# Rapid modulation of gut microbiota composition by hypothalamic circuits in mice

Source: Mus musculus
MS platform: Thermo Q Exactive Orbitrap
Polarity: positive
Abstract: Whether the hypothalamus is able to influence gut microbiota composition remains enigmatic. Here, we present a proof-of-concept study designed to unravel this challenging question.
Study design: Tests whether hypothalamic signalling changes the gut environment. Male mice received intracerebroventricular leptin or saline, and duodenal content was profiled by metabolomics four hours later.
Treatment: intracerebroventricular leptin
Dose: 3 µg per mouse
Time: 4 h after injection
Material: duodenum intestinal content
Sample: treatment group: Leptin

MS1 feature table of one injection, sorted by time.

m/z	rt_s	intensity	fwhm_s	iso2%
555.3133	367	4.4e5	13	-
456.2449	367	3.9e5	13	-
229.1545	367	3.7e5	29	-
373.2077	367	3.6e5	13	-
233.1646	367	3.4e5	13	-
88.0757	367	3.3e5	20	-
322.1758	367	2.1e5	13	-
215.1388	367	2.0e5	29	-
231.1701	367	1.8e5	16	-
130.1087	367	1.8e5	29	-
141.1134	367	1.5e5	20	-
182.9851	367	1.2e5	26	-
745.5563	367	1.1e5	33	-
81.0422	367	1.0e5	88	-
123.0854	367	9.0e4	20	-
192.0688	367	8.8e4	26	-
484.2764	367	8.3e4	20	-
458.2605	367	8.0e4	29	-
442.2656	367	8.0e4	16	-
444.3683	367	7.5e4	20	-
415.2181	367	7.2e4	16	-
263.1386	367	6.6e4	23	-
415.2007	367	6.1e4	13	-
168.1382	367	5.9e4	20	-
454.2654	367	5.7e4	20	-
331.1608	367	5.1e4	23	-
126.0913	367	4.8e4	33	-
786.5987	367	4.6e4	29	-
86.0235	367	4.1e4	118	-
144.0808	367	3.8e4	85	-
162.1124	367	3.7e4	23	-
137.0709	367	3.4e4	76	-
114.0621	367	3.4e4	23	-
282.1193	367	3.1e4	33	-
130.1590	370	1.4e6	39	-
386.2897	370	1.2e6	13	-
343.1972	370	7.9e5	13	-
176.1281	370	6.7e5	13	-
410.2897	370	4.1e5	13	-
205.0819	370	3.1e5	16	-
